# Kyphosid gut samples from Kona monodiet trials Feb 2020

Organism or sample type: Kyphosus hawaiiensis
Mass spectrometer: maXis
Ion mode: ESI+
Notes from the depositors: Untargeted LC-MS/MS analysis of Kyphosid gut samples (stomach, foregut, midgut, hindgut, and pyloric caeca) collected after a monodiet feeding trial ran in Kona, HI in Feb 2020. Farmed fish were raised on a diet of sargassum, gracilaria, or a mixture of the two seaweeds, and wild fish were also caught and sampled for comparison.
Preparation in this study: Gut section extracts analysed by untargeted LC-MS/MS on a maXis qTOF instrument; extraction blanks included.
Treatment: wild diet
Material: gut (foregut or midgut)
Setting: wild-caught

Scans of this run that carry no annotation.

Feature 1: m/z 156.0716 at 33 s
|m/z|Rel. Int.|
|---:|---:|
|81.035|85|
|82.043|137|
|83.051|705|
|93.035|461|
|94.036|54|
|95.052|71|
|110.064|999|
|111.067|103|

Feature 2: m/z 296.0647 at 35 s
|m/z|Rel. Int.|
|---:|---:|
|104.099|999|
|119.999|114|
|147.998|282|
|164.926|199|
|169.090|137|
|169.982|850|
|180.900|116|
|231.025|138|
|236.989|211|
|249.036|153|

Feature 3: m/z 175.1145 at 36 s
|m/z|Rel. Int.|
|---:|---:|
|84.071|162|
|93.048|184|
|112.080|146|
|113.064|314|
|114.047|116|
|116.063|453|
|130.090|999|
|158.087|185|
|159.072|131|
|175.115|276|

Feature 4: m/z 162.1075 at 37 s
|m/z|Rel. Int.|
|---:|---:|
|84.035|150|
|85.019|328|
|88.067|194|
|100.067|112|
|102.083|525|
|103.031|443|
|114.083|159|
|116.064|115|
|160.092|999|
|162.107|983|

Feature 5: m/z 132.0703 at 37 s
|m/z|Rel. Int.|
|---:|---:|
|84.036|211|
|84.071|284|
|85.076|51|
|87.069|164|
|88.012|82|
|90.046|447|
|102.083|999|
|103.086|94|
|132.070|231|

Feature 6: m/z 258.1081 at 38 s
|m/z|Rel. Int.|
|---:|---:|
|84.072|52|
|86.087|281|
|98.976|151|
|104.099|667|
|124.993|999|
|137.039|67|
|140.031|43|
|166.058|97|
|184.069|604|
|258.109|50|

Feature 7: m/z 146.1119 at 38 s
|m/z|Rel. Int.|
|---:|---:|
|82.056|35|
|84.035|719|
|84.071|330|
|87.035|219|
|91.045|39|
|101.039|47|
|114.047|35|
|128.064|122|
|144.096|999|
|146.112|502|

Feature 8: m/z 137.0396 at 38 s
|m/z|Rel. Int.|
|---:|---:|
|82.030|109|
|91.045|130|
|92.015|113|
|94.031|146|
|94.056|64|
|107.041|71|
|110.027|566|
|119.028|723|
|120.013|51|
|137.039|999|

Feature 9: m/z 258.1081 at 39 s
|m/z|Rel. Int.|
|---:|---:|
|84.071|87|
|86.087|318|
|98.976|211|
|104.099|664|
|124.993|999|
|130.080|53|
|137.040|99|
|140.031|86|
|166.058|106|
|184.069|531|

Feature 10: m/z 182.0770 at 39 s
|m/z|Rel. Int.|
|---:|---:|
|91.045|999|
|92.049|66|
|95.040|439|
|107.041|190|
|118.058|71|
|119.042|602|
|123.037|410|
|136.069|599|
|137.072|48|
|147.038|54|

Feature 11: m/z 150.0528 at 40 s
|m/z|Rel. Int.|
|---:|---:|
|80.999|131|
|84.035|999|
|87.017|310|
|102.047|210|
|104.045|170|
|106.057|233|
|110.027|978|
|133.025|436|
|135.023|244|
|136.007|314|

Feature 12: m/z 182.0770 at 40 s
|m/z|Rel. Int.|
|---:|---:|
|91.045|999|
|92.048|57|
|95.040|379|
|107.041|151|
|118.058|52|
|119.042|559|
|120.045|55|
|123.037|419|
|136.070|577|
|147.038|60|

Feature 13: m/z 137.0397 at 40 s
|m/z|Rel. Int.|
|---:|---:|
|82.030|124|
|91.045|166|
|92.016|94|
|94.031|218|
|107.042|65|
|110.027|616|
|119.028|817|
|120.012|59|
|120.031|59|
|137.040|999|

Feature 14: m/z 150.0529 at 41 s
|m/z|Rel. Int.|
|---:|---:|
|84.035|622|
|87.017|360|
|102.047|247|
|104.043|166|
|110.002|141|
|110.027|999|
|110.967|190|
|133.025|337|
|135.024|128|
|136.007|338|

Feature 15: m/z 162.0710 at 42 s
|m/z|Rel. Int.|
|---:|---:|
|84.035|999|
|95.041|104|
|99.036|152|
|116.065|182|
|119.040|93|
|120.946|270|
|131.011|99|
|138.958|332|
|148.955|183|
|156.970|411|

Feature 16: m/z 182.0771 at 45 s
|m/z|Rel. Int.|
|---:|---:|
|91.045|999|
|95.040|347|
|97.960|193|
|107.043|155|
|119.041|537|
|123.038|376|
|136.070|435|
|147.038|116|
|156.969|177|
|174.982|210|

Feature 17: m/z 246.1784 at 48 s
|m/z|Rel. Int.|
|---:|---:|
|84.072|268|
|112.043|999|
|113.001|282|
|129.097|238|
|130.080|323|
|131.013|580|
|139.018|181|
|149.025|172|
|157.029|514|
|175.041|230|

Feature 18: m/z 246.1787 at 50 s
|m/z|Rel. Int.|
|---:|---:|
|84.071|128|
|95.015|99|
|112.043|999|
|113.000|93|
|130.079|89|
|131.012|75|
|139.018|92|
|147.107|66|
|149.023|61|
|157.030|116|

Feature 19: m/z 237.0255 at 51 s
|m/z|Rel. Int.|
|---:|---:|
|84.035|349|
|84.072|999|
|86.088|204|
|116.956|259|
|129.096|657|
|130.080|699|
|137.040|361|
|138.048|223|
|147.108|295|
|175.115|274|

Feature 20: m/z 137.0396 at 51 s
|m/z|Rel. Int.|
|---:|---:|
|82.030|108|
|92.015|101|
|94.031|159|
|110.027|610|
|111.030|37|
|119.028|770|
|120.013|54|
|120.030|51|
|137.040|999|

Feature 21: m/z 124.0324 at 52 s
|m/z|Rel. Int.|
|---:|---:|
|77.028|45|
|78.024|699|
|79.031|105|
|80.040|869|
|81.042|72|
|96.036|432|
|106.022|64|
|109.030|57|
|111.025|56|
|124.033|999|

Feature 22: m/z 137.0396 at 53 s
|m/z|Rel. Int.|
|---:|---:|
|82.030|114|
|91.045|189|
|92.015|119|
|94.031|167|
|107.041|104|
|110.027|656|
|119.028|759|
|120.012|52|
|120.030|65|
|137.040|999|

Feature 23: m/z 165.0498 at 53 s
|m/z|Rel. Int.|
|---:|---:|
|77.028|164|
|91.045|454|
|92.048|71|
|94.033|83|
|95.040|999|
|103.045|77|
|105.036|112|
|119.042|388|
|123.037|375|
|149.040|82|

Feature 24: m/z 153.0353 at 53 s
|m/z|Rel. Int.|
|---:|---:|
|80.999|101|
|82.030|93|
|108.011|43|
|110.027|999|
|111.030|48|
|136.008|480|
|137.011|33|
|153.035|129|

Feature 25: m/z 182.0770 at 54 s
|m/z|Rel. Int.|
|---:|---:|
|77.028|50|
|91.045|999|
|92.049|62|
|95.040|389|
|107.041|172|
|118.058|68|
|119.042|516|
|123.037|373|
|136.069|464|
|147.038|54|

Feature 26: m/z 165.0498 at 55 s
|m/z|Rel. Int.|
|---:|---:|
|77.028|280|
|91.045|519|
|94.032|60|
|95.040|999|
|103.046|63|
|105.036|74|
|119.042|408|
|120.047|75|
|123.037|361|
|147.039|55|

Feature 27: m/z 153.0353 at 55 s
|m/z|Rel. Int.|
|---:|---:|
|80.999|137|
|82.030|84|
|108.011|40|
|110.027|999|
|111.029|75|
|136.008|447|
|137.011|32|
|153.035|142|

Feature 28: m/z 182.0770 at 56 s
|m/z|Rel. Int.|
|---:|---:|
|91.045|999|
|92.049|57|
|95.040|389|
|107.041|160|
|118.058|59|
|119.042|569|
|120.046|46|
|123.037|400|
|136.069|500|
|147.039|61|

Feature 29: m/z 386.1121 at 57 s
|m/z|Rel. Int.|
|---:|---:|
|84.070|52|
|88.012|256|
|110.065|65|
|129.095|88|
|134.021|999|
|136.056|54|
|137.040|526|
|138.043|47|
|143.113|49|
|196.139|50|

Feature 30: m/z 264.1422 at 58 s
|m/z|Rel. Int.|
|---:|---:|
|86.087|999|
|87.090|89|
|131.051|74|
|132.095|863|
|133.098|73|
|182.113|92|
|200.124|300|
|201.128|38|
|228.119|76|
|246.130|33|
